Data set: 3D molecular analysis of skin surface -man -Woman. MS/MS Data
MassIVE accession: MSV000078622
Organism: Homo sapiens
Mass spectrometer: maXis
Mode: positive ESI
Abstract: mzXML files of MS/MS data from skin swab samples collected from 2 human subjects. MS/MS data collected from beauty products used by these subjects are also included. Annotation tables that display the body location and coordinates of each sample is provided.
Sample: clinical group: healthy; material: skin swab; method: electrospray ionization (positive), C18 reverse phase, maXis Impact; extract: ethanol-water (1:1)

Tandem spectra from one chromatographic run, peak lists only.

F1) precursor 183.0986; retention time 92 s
97.969: 14, 99.029: 9, 101.962: 8, 115.039: 8, 115.964: 17, 125.026: 15, 125.064: 13, 128.960: 13, 129.975: 20, 137.102: 14, 141.959: 44, 142.969: 13, 143.958: 16, 145.003: 14, 155.103: 16, 159.969: 27, 160.054: 17, 165.084: 20, 165.949: 18, 166.093: 17, 181.057: 18, 183.098: 100

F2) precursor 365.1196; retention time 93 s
141.005: 40, 158.903: 63, 170.051: 47, 186.111: 75, 197.091: 92, 201.994: 92, 210.913: 10, 233.052: 40, 233.167: 73, 239.889: 40, 243.096: 42, 250.160: 68, 250.875: 63, 251.096: 65, 254.997: 57, 256.920: 63, 261.155: 93, 261.274: 25, 282.794: 82, 292.148: 23, 293.862: 48, 295.013: 68, 298.878: 57, 322.887: 27, 329.180: 85, 349.196: 52, 360.178: 43, 363.138: 50, 363.248: 100

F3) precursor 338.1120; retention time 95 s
119.066: 30, 121.099: 35, 199.029: 29, 226.122: 18, 257.239: 10, 281.123: 35, 283.307: 36, 292.836: 28, 296.869: 24, 312.666: 23, 338.110: 100

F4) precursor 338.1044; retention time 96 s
99.021: 61, 107.005: 47, 165.860: 35, 165.921: 88, 180.923: 100, 251.831: 88, 282.272: 84, 306.144: 65, 312.930: 57, 315.050: 88, 318.173: 12, 336.194: 27, 336.226: 67

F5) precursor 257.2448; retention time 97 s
117.107: 43, 163.146: 52, 173.149: 22, 191.176: 43, 210.922: 35, 223.139: 62, 257.245: 100

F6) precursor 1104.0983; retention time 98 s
183.100: 100, 185.118: 38, 661.893: 31, 664.595: 44, 694.472: 45, 705.007: 13, 767.570: 6, 781.006: 14, 890.263: 44, 948.799: 10, 961.803: 41

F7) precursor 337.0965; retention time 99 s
245.061: 65, 281.006: 100, 293.217: 53, 303.250: 98, 323.224: 43, 335.185: 84

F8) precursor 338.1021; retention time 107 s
105.916: 10, 152.091: 49, 201.113: 33, 223.127: 41, 312.026: 14, 315.043: 51, 336.230: 44, 338.106: 100

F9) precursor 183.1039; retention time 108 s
88.072: 19, 92.936: 24, 97.968: 24, 113.960: 31, 128.931: 34, 138.988: 14, 141.958: 100, 142.028: 7, 144.910: 25, 151.035: 28, 153.094: 21, 157.974: 24, 159.967: 47, 160.972: 14, 165.092: 36

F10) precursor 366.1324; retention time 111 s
197.029: 17, 209.076: 22, 210.997: 19, 250.907: 22, 251.039: 6, 255.006: 6, 266.079: 21, 279.101: 14, 297.180: 23, 327.175: 14, 336.694: 22, 351.255: 15, 362.933: 13, 364.200: 18, 366.135: 100

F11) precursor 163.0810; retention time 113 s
123.881: 33, 125.988: 48, 140.979: 59, 146.942: 100, 156.940: 70, 161.094: 83

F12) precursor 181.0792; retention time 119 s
83.009: 12, 83.032: 9, 97.969: 57, 124.057: 24, 132.057: 33, 141.961: 100, 142.879: 11, 143.956: 32, 146.935: 29, 147.053: 29, 157.972: 29, 159.968: 39, 159.989: 11, 177.975: 35, 181.083: 38

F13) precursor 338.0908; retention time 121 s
150.974: 33, 247.241: 85, 257.942: 97, 264.922: 79, 268.237: 64, 293.180: 72, 334.252: 62, 336.063: 100

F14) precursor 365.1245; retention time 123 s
115.989: 64, 141.954: 50, 147.959: 63, 162.920: 24, 165.091: 58, 175.134: 64, 189.002: 50, 193.121: 53, 230.068: 63, 232.074: 61, 238.052: 47, 253.134: 68, 263.239: 71, 269.068: 48, 299.125: 50, 301.150: 55, 323.155: 81, 324.721: 81, 329.266: 73, 335.668: 53, 339.291: 95, 341.152: 60, 344.181: 35, 345.874: 64, 349.098: 100, 354.950: 58, 361.020: 42, 363.179: 66

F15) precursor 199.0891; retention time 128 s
91.859: 44, 125.065: 57, 158.964: 59, 159.967: 60, 174.971: 57, 176.975: 47, 180.953: 55, 181.090: 100

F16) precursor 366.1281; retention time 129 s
167.031: 100, 221.125: 59, 244.937: 81, 307.158: 66, 338.786: 61, 361.180: 68, 361.286: 61, 363.074: 17, 364.379: 29

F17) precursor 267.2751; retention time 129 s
128.060: 34, 139.114: 39, 145.102: 15, 182.902: 48, 198.895: 8, 209.093: 30, 239.024: 22, 249.113: 25, 251.087: 38, 265.139: 100

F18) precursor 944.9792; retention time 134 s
181.084: 74, 197.074: 83, 277.153: 26, 313.089: 60, 428.959: 9, 485.194: 59, 657.870: 17, 684.579: 11, 715.787: 94, 738.445: 100, 742.073: 75, 782.364: 92, 805.022: 68, 824.977: 57, 855.233: 64, 893.116: 25, 944.992: 43

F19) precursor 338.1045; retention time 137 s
155.031: 25, 275.122: 80, 288.982: 39, 338.105: 100

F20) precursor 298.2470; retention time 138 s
218.884: 23, 227.050: 19, 237.224: 23, 241.145: 15, 257.240: 100, 261.215: 20

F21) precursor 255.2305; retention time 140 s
95.049: 78, 135.124: 53, 152.946: 44, 168.929: 56, 183.066: 100, 194.029: 73, 218.943: 49, 219.205: 78, 231.039: 96, 237.225: 78, 238.230: 73

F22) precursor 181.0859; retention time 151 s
83.940: 19, 97.893: 16, 97.966: 21, 113.963: 29, 137.090: 5, 139.965: 21, 140.821: 15, 141.960: 100, 142.947: 21, 159.968: 21, 163.126: 22, 176.988: 13

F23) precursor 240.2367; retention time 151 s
109.103: 68, 147.843: 25, 198.999: 94, 201.020: 66, 208.041: 83, 218.072: 100, 238.107: 64

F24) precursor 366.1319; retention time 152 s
100.849: 32, 128.877: 42, 155.034: 29, 162.136: 35, 171.029: 39, 210.937: 20, 233.073: 34, 253.109: 35, 300.049: 41, 312.716: 41, 323.919: 51, 363.867: 32, 366.137: 100

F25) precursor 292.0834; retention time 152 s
123.043: 68, 139.045: 100, 143.052: 64, 149.053: 56, 162.065: 47, 165.051: 66, 239.129: 54, 248.900: 73, 276.127: 66, 277.100: 71, 277.196: 63

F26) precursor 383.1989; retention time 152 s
183.099: 86, 186.976: 67, 223.095: 76, 225.110: 100, 236.905: 78, 249.035: 31, 251.122: 61, 258.992: 92, 259.065: 84, 295.191: 65, 297.802: 25, 330.956: 61, 332.225: 59, 333.154: 100, 334.878: 61, 349.204: 49, 367.258: 82, 380.092: 47, 381.179: 78, 381.323: 63

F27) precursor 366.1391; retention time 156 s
115.927: 49, 157.087: 24, 164.869: 30, 282.275: 33, 301.101: 27, 321.212: 24, 350.275: 45, 356.200: 30, 359.136: 29, 366.136: 100

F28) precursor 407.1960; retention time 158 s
223.097: 81, 237.095: 100, 239.070: 62, 254.095: 54, 258.303: 31, 267.155: 83, 314.047: 83, 317.042: 73, 319.944: 65, 320.036: 71, 321.309: 12, 345.194: 73, 358.258: 48, 365.212: 69, 365.824: 75, 371.146: 27, 391.038: 46, 391.432: 71, 393.099: 71, 393.253: 56, 404.150: 52

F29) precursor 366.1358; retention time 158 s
244.109: 91, 249.968: 43, 255.117: 20, 267.015: 70, 270.202: 50, 295.088: 63, 305.079: 28, 334.838: 100, 337.059: 80, 339.219: 83, 341.227: 59, 354.092: 85

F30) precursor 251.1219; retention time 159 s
110.036: 90, 235.131: 22, 239.048: 84, 249.147: 100

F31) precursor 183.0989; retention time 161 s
97.972: 45, 99.041: 38, 113.962: 38, 123.083: 36, 126.055: 43, 133.146: 47, 141.958: 78, 142.959: 100, 153.062: 46, 159.967: 46, 163.951: 47, 164.083: 36, 165.084: 44, 170.062: 41, 178.921: 33, 181.049: 30, 181.079: 33

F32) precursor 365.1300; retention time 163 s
115.968: 88, 187.049: 84, 224.094: 68, 231.072: 46, 235.291: 66, 236.110: 80, 243.094: 96, 258.115: 100, 271.159: 88, 295.119: 30, 317.053: 66, 317.989: 82, 363.305: 54

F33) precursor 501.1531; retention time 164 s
113.105: 27, 158.999: 25, 165.110: 15, 231.151: 9, 253.081: 19, 256.091: 13, 285.001: 16, 285.166: 23, 291.081: 16, 299.153: 18, 333.190: 15, 343.097: 19, 359.680: 23, 369.106: 15, 372.064: 11, 393.364: 14, 421.077: 16, 454.108: 16, 459.318: 15, 474.209: 18, 501.149: 100

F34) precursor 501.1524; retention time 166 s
137.060: 26, 144.965: 13, 153.018: 11, 171.120: 15, 173.020: 18, 192.058: 14, 216.974: 11, 240.074: 16, 264.067: 12, 267.142: 11, 278.055: 13, 281.106: 12, 281.150: 11, 287.111: 10, 297.133: 11, 300.142: 11, 303.080: 11, 329.054: 13, 331.952: 16, 340.091: 11, 363.081: 14, 365.114: 11, 383.144: 11, 384.060: 10, 390.672: 15, 393.083: 13, 395.106: 13, 401.226: 10, 440.988: 10, 458.103: 16, 467.174: 11, 483.192: 14, 492.198: 11, 495.950: 15, 499.195: 21, 501.158: 100

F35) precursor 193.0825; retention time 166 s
103.062: 46, 109.102: 75, 119.146: 26, 121.066: 60, 125.087: 78, 130.998: 69, 134.964: 31, 135.054: 100, 138.070: 80, 146.065: 60, 147.077: 60, 149.880: 69, 154.999: 55, 165.066: 65, 190.986: 75, 191.055: 88, 191.080: 57, 193.084: 77

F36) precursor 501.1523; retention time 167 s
116.964: 7, 137.055: 10, 146.908: 8, 167.077: 8, 173.036: 7, 173.151: 8, 189.153: 8, 201.084: 8, 210.171: 7, 224.103: 8, 241.136: 7, 255.016: 8, 259.087: 8, 265.139: 7, 281.143: 6, 285.167: 7, 303.083: 7, 336.029: 7, 353.160: 6, 363.058: 7, 374.120: 7, 383.069: 9, 389.131: 6, 396.032: 7, 403.062: 8, 410.117: 9, 435.106: 8, 453.065: 8, 472.100: 8, 477.212: 6, 486.413: 10, 489.231: 9, 492.322: 6, 498.150: 9, 499.284: 9, 501.156: 100

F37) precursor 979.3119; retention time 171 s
108.024: 27, 133.052: 20, 150.056: 32, 159.001: 21, 275.073: 23, 297.057: 22, 348.133: 13, 370.147: 21, 388.033: 23, 432.979: 33, 441.193: 18, 455.105: 19, 469.121: 20, 498.147: 20, 500.397: 14, 501.157: 100, 502.166: 46, 502.246: 4, 503.159: 24, 505.208: 24, 512.143: 5, 528.212: 17, 541.061: 21, 570.273: 23, 584.992: 20, 635.079: 20, 653.142: 20, 677.174: 16, 740.367: 4, 767.279: 12, 805.288: 13, 806.616: 25

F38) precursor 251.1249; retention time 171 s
99.988: 19, 115.048: 14, 151.081: 18, 170.951: 10, 173.102: 15, 177.086: 2, 177.972: 21, 193.980: 16, 217.144: 12, 231.859: 27, 232.087: 25, 249.106: 21, 249.135: 21, 251.126: 100

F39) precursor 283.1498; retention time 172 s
95.086: 23, 111.086: 25, 165.092: 12, 191.182: 22, 207.144: 14, 208.099: 23, 219.889: 24, 221.089: 27, 223.073: 7, 241.012: 13, 247.247: 14, 259.030: 14, 265.150: 23, 266.154: 16, 280.193: 13, 281.136: 19, 283.150: 100

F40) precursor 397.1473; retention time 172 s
128.035: 36, 167.067: 20, 209.050: 26, 212.132: 47, 239.119: 47, 240.056: 24, 252.151: 27, 275.046: 34, 289.101: 34, 301.122: 46, 309.153: 9, 311.190: 5, 315.060: 40, 326.136: 23, 332.119: 56, 358.028: 28, 360.677: 35, 367.139: 38, 370.656: 25, 386.142: 40, 397.148: 100
